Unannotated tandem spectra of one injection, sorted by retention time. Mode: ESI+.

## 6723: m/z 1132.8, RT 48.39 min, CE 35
mass = 665.4 1043.4 1101.5 1102.5
int = 3.1 5.6 100.0 3.3

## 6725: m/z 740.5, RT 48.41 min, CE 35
mass = 599.5 600.6
int = 100.0 32.3

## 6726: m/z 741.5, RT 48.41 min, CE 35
mass = 599.5 600.5 601.6
int = 100.0 40.7 8.4

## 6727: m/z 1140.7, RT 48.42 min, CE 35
mass = 1010.7 1053.7 1081.7 1082.7 1083.7 1084.7 1111.7 1121.7 1122.6 1123.6
int = 3.8 4.3 100.0 58.8 16.7 5.0 4.1 34.8 20.0 7.2

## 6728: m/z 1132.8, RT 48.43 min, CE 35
mass = 665.5 1043.5 1101.5 1102.3
int = 3.6 3.5 100.0 3.5

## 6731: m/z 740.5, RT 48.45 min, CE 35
mass = 599.5 600.5
int = 100.0 38.4

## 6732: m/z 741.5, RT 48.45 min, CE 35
mass = 599.5 600.5 601.5
int = 100.0 41.2 7.6

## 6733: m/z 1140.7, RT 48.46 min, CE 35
mass = 1010.6 1053.7 1081.6 1082.7 1083.7 1084.8 1121.7 1122.7 1123.6
int = 5.0 3.8 100.0 56.5 22.1 4.9 39.6 23.4 9.2

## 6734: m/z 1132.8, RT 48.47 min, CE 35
mass = 665.4 1043.4 1101.4
int = 3.5 3.9 100.0

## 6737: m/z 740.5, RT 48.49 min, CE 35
mass = 599.5 600.5
int = 100.0 31.2

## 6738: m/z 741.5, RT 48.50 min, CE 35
mass = 599.5 600.5 601.6
int = 100.0 38.5 5.8

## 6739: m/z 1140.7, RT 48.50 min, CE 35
mass = 1010.7 1053.7 1081.6 1082.7 1083.7 1084.7 1121.7 1122.7 1123.7
int = 3.9 4.1 100.0 54.4 23.2 6.6 38.8 22.4 9.3

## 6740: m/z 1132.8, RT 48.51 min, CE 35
mass = 1043.4 1101.4 1102.5
int = 3.5 100.0 6.6

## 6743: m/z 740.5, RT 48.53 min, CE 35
mass = 599.5 600.5
int = 100.0 29.0

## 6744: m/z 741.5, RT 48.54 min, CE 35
mass = 599.5 600.5 601.6
int = 100.0 42.5 6.2

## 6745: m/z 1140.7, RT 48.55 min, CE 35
mass = 1010.6 1011.5 1081.6 1082.7 1083.7 1084.7 1111.5 1121.7 1122.6 1123.7
int = 4.4 3.2 100.0 58.9 22.3 6.7 3.2 37.7 23.8 7.4

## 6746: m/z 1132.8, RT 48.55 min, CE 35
mass = 1043.5 1101.5 1102.6
int = 3.8 100.0 3.6

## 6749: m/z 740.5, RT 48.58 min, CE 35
mass = 599.5 600.5
int = 100.0 29.9

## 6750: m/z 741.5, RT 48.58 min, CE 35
mass = 599.5 600.5 601.4
int = 100.0 39.1 5.9

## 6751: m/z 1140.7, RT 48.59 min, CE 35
mass = 1010.6 1053.6 1081.6 1082.7 1083.6 1084.7 1121.6 1122.7 1123.7
int = 5.3 4.6 100.0 62.0 25.7 7.0 39.3 22.3 11.3

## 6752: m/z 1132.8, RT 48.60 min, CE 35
mass = 665.3 1043.5 1100.9 1101.5
int = 3.5 3.8 6.2 100.0

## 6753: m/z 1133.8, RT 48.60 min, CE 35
mass = 1043.5 1101.5 1102.5
int = 3.4 100.0 49.8

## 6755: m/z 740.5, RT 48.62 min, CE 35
mass = 599.5 600.5
int = 100.0 27.2

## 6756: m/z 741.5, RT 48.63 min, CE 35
mass = 599.5 600.5 601.6
int = 100.0 41.9 6.0

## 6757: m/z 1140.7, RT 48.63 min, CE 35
mass = 1010.6 1053.6 1081.7 1082.7 1083.7 1084.7 1111.8 1121.7 1122.7 1123.7
int = 5.9 3.2 100.0 60.7 21.6 5.1 3.5 39.8 25.7 9.7

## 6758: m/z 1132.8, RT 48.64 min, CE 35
mass = 665.4 1043.5 1101.4 1102.4
int = 3.8 4.7 100.0 4.5

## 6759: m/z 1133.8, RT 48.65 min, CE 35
mass = 1101.5 1102.5
int = 100.0 51.9

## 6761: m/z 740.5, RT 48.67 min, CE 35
mass = 599.5 600.5
int = 100.0 28.7

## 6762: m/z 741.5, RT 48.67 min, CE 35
mass = 599.5 600.5 601.6
int = 100.0 38.7 5.6

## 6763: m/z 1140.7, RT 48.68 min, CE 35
mass = 1010.6 1053.7 1054.7 1081.6 1082.7 1083.7 1084.7 1121.6 1122.7 1123.7
int = 5.5 4.8 3.4 100.0 54.9 23.8 5.0 35.0 22.5 11.9

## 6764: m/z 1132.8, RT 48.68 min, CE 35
mass = 1043.6 1101.5 1102.5
int = 6.1 100.0 6.2

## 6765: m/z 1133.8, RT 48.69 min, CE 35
mass = 1101.5 1102.5
int = 100.0 51.8

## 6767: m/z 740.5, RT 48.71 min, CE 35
mass = 599.5 600.5
int = 100.0 29.7

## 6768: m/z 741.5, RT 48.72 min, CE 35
mass = 599.5 600.5 601.5
int = 100.0 40.6 8.0

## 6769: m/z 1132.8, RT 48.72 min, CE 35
mass = 1101.4 1102.5
int = 100.0 3.9

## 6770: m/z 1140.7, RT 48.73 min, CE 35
mass = 1010.6 1053.7 1081.6 1082.6 1083.7 1084.7 1121.7 1122.7 1123.7 1124.8
int = 4.8 4.4 100.0 52.7 25.5 7.1 38.3 23.0 10.5 3.1

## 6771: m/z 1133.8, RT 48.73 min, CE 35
mass = 1043.5 1101.5 1102.5
int = 4.2 100.0 44.5

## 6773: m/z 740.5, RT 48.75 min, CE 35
mass = 599.5 600.6
int = 100.0 31.4

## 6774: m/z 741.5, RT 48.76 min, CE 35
mass = 599.5 600.5 601.6
int = 100.0 41.2 5.9

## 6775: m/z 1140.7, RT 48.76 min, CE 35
mass = 1010.6 1053.7 1081.0 1081.6 1082.7 1083.7 1084.8 1121.7 1122.7 1123.8
int = 5.0 3.5 3.6 100.0 54.6 24.1 7.5 40.2 25.9 11.0

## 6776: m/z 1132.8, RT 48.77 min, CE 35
mass = 1043.4 1101.5 1102.4
int = 4.2 100.0 3.3

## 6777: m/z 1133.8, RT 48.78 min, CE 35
mass = 1101.5 1102.6
int = 100.0 46.2

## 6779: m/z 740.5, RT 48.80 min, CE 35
mass = 599.5 600.5
int = 100.0 33.7

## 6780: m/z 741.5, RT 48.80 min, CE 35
mass = 599.5 600.5 601.6
int = 100.0 38.1 6.9

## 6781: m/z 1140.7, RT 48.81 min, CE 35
mass = 1053.7 1081.6 1082.6 1083.7 1084.6 1121.7 1122.7 1123.7
int = 4.4 100.0 51.6 22.9 4.8 36.7 22.5 9.4

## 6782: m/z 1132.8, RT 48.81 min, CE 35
mass = 1043.3 1101.5
int = 3.9 100.0

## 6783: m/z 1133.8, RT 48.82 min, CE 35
mass = 1101.5 1102.5
int = 100.0 59.8

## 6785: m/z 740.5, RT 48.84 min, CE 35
mass = 599.5 600.6
int = 100.0 34.5

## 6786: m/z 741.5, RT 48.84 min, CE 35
mass = 599.5 600.5 601.5
int = 100.0 37.3 8.1

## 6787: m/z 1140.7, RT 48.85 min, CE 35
mass = 1010.5 1081.6 1082.7 1083.7 1084.7 1111.8 1121.7 1122.7 1123.7 1124.8
int = 4.8 100.0 60.3 24.6 6.9 4.1 35.8 19.8 8.8 3.9

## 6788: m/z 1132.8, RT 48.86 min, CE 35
mass = 1043.6 1101.5 1102.5
int = 6.1 100.0 3.9

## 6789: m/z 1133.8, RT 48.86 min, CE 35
mass = 1043.4 1101.5 1102.6
int = 5.0 100.0 50.3

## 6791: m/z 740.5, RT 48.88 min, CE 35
mass = 599.5 600.5
int = 100.0 32.9

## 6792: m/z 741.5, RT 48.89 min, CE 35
mass = 599.5 600.5 601.5
int = 100.0 41.1 5.7

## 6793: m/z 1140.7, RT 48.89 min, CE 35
mass = 1010.5 1053.6 1081.7 1082.7 1083.7 1084.6 1111.6 1121.7 1122.7 1123.6
int = 4.9 3.4 100.0 56.4 23.7 4.5 3.9 42.3 24.3 9.1

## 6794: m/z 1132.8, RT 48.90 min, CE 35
mass = 1101.5 1102.5
int = 100.0 4.0

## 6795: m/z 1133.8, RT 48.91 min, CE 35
mass = 1101.4 1102.5
int = 100.0 47.5

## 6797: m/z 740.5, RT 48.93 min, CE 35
mass = 599.5 600.5
int = 100.0 28.0

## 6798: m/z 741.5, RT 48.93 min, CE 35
mass = 599.5 600.5 601.5
int = 100.0 41.1 6.4

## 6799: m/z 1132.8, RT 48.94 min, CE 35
mass = 1043.3 1101.4 1102.6
int = 3.7 100.0 4.5

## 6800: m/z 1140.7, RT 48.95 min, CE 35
mass = 1010.6 1053.6 1081.7 1082.7 1083.7 1084.7 1121.7 1122.7 1123.7
int = 5.0 4.7 100.0 51.8 18.2 6.3 38.6 23.4 10.4

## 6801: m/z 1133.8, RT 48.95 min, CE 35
mass = 1043.5 1101.5 1102.5
int = 3.5 100.0 50.9

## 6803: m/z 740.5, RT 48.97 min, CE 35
mass = 599.5 600.5
int = 100.0 31.5

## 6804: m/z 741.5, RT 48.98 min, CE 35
mass = 599.5 600.5 601.6
int = 100.0 39.6 8.8

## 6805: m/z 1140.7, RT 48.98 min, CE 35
mass = 1010.6 1011.6 1053.7 1081.7 1082.7 1083.7 1084.7 1121.7 1122.7 1123.7
int = 4.6 3.6 3.5 100.0 59.3 23.8 5.4 37.5 20.0 12.0

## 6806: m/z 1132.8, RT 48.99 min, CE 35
mass = 1101.4
int = 100.0

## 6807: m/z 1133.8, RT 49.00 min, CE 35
mass = 1101.5 1102.5
int = 100.0 50.0

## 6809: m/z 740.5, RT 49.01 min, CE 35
mass = 599.5 600.5
int = 100.0 36.0

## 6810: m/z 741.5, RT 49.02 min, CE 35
mass = 599.5 600.5 601.6
int = 100.0 39.3 8.3

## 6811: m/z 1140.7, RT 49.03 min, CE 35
mass = 1010.5 1053.7 1081.6 1082.7 1083.7 1084.8 1121.6 1122.7 1123.7
int = 5.6 3.7 100.0 57.6 19.8 5.0 36.4 23.5 9.6

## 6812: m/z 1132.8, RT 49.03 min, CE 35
mass = 1043.6 1101.5
int = 5.6 100.0

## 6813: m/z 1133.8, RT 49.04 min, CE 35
mass = 1101.5 1102.5
int = 100.0 45.9

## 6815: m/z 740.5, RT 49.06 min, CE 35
mass = 599.5 600.6
int = 100.0 29.4

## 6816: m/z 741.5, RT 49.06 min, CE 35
mass = 599.5 600.5 601.5
int = 100.0 39.9 6.2

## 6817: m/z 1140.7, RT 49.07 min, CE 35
mass = 1010.6 1053.6 1081.7 1082.7 1083.6 1084.7 1111.7 1121.7 1122.7 1123.6
int = 4.7 5.0 100.0 64.9 23.4 6.6 3.7 41.1 23.4 7.6

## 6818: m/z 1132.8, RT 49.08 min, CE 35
mass = 665.4 1043.4 1101.4 1102.5
int = 4.1 4.0 100.0 3.2

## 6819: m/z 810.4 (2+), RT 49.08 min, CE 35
mass = 666.1 680.1 681.1 722.7 736.6 737.6 793.7 1065.5 1164.6 1165.6
int = 22.5 57.5 14.6 9.3 100.0 19.7 10.4 8.5 16.9 11.6

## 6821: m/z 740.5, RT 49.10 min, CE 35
mass = 599.5 600.6
int = 100.0 33.0

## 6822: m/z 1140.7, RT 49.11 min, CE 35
mass = 1010.6 1053.7 1081.7 1082.7 1083.7 1084.7 1111.6 1121.7 1122.7 1123.7
int = 5.8 4.2 100.0 56.7 23.6 5.3 3.1 36.5 24.2 8.5

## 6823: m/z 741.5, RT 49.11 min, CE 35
mass = 599.5 600.5 601.5
int = 100.0 39.1 6.1

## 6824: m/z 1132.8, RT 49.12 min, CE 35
mass = 1043.3 1101.5
int = 4.0 100.0

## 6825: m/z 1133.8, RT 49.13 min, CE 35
mass = 1101.5 1102.5
int = 100.0 53.0

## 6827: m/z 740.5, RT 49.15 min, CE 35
mass = 599.5 600.6
int = 100.0 30.9

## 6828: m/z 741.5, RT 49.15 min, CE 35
mass = 599.5 600.5 601.6
int = 100.0 35.3 5.3

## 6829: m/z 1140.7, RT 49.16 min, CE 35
mass = 1010.5 1081.6 1082.7 1083.7 1084.8 1121.7 1122.8 1123.7 1124.7
int = 4.1 100.0 55.1 20.1 5.1 37.2 21.0 9.8 3.3

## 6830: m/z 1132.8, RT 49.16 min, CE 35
mass = 665.4 1101.4 1102.4
int = 3.3 100.0 3.6

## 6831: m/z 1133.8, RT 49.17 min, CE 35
mass = 1101.5 1102.5
int = 100.0 47.5

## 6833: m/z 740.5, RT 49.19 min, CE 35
mass = 599.5 600.6
int = 100.0 33.9

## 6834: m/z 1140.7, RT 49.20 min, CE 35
mass = 1010.6 1053.7 1081.6 1082.7 1083.7 1084.7 1121.7 1122.7 1123.7 1124.7
int = 3.5 3.7 100.0 57.9 24.7 5.1 37.2 23.4 8.9 3.1

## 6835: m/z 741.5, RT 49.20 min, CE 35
mass = 599.5 600.5 601.6
int = 100.0 39.6 6.1

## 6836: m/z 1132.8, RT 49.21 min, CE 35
mass = 1043.4 1101.5 1102.4
int = 4.6 100.0 3.1

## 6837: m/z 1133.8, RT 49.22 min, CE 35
mass = 1101.4 1102.5
int = 100.0 45.9

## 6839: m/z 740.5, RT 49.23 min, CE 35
mass = 599.5 600.5
int = 100.0 29.7

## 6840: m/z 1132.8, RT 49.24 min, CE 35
mass = 1083.7 1101.5 1102.5
int = 3.0 100.0 4.7

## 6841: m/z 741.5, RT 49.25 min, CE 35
mass = 599.5 600.5 601.5
int = 100.0 34.3 6.1

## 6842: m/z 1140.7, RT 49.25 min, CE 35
mass = 1010.6 1011.5 1053.6 1081.6 1082.7 1083.7 1084.7 1121.7 1122.7 1123.8
int = 4.4 3.1 4.0 100.0 52.8 22.2 5.3 39.2 25.0 7.9

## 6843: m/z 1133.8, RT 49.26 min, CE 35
mass = 1101.5 1102.5
int = 100.0 45.8

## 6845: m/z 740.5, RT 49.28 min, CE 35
mass = 597.5 599.5 600.5
int = 3.3 100.0 30.8

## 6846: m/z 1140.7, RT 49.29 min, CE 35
mass = 1053.6 1081.6 1082.7 1083.7 1084.8 1111.7 1121.7 1122.7 1123.6 1124.7
int = 4.2 100.0 61.3 21.7 6.8 4.2 37.2 21.3 9.2 3.2

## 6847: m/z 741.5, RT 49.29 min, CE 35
mass = 599.5 600.5 601.5
int = 100.0 37.7 6.8

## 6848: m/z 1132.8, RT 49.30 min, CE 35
mass = 665.5 1043.4 1101.4 1102.5
int = 3.3 4.2 100.0 4.4

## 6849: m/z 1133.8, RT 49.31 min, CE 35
mass = 1101.5 1102.5
int = 100.0 50.7

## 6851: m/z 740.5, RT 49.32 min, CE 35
mass = 599.5 600.6
int = 100.0 29.8

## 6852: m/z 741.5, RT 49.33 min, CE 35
mass = 599.5 600.5 601.6
int = 100.0 44.0 6.3

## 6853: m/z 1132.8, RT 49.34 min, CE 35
mass = 1043.5 1101.5
int = 4.8 100.0

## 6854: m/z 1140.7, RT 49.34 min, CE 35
mass = 1081.6 1082.7 1083.7 1084.7 1121.7 1122.7 1123.7
int = 100.0 64.6 22.3 6.1 35.3 25.5 9.8

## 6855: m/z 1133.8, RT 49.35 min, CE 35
mass = 1043.5 1101.5 1102.5
int = 3.4 100.0 51.7

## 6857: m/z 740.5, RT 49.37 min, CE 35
mass = 599.5 600.5
int = 100.0 32.9

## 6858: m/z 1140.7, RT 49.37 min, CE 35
mass = 1010.6 1053.6 1081.6 1082.7 1083.7 1084.6 1121.7 1122.7 1123.7 1124.8
int = 4.9 4.0 100.0 57.4 21.7 5.0 34.9 21.5 8.5 3.0

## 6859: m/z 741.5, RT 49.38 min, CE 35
mass = 599.5 600.5 601.5
int = 100.0 35.2 6.4

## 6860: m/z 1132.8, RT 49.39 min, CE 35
mass = 1043.5 1101.4 1102.4
int = 4.4 100.0 5.1

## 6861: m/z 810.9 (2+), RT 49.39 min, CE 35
mass = 666.2 679.9 680.6 722.7 736.6 737.5 788.1 793.4 1164.7 1165.7
int = 20.3 32.1 26.5 13.4 100.0 16.5 15.6 10.2 20.1 10.2

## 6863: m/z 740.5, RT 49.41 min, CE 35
mass = 597.6 599.4 600.5
int = 3.1 100.0 31.4

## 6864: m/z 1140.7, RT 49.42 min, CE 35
mass = 1053.7 1081.6 1082.6 1083.6 1084.6 1121.6 1122.6 1123.7
int = 3.4 100.0 51.4 21.5 5.7 36.4 22.4 8.1

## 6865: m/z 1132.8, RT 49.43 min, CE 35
mass = 665.3 1043.4 1101.4 1102.5
int = 3.9 3.9 100.0 3.9

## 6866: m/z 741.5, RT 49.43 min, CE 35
mass = 599.5 600.5 601.6
int = 100.0 34.8 6.9

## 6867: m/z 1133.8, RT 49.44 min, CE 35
mass = 1101.5 1102.5
int = 100.0 48.7

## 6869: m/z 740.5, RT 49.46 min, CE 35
mass = 599.5 600.5
int = 100.0 36.6

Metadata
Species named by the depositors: Glycine max
MS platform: LTQ-FT (Thermo Fisher Scientific)
Sample: tissue: green seed; cultivar: Koitozairai; organism: Glycine max
Title: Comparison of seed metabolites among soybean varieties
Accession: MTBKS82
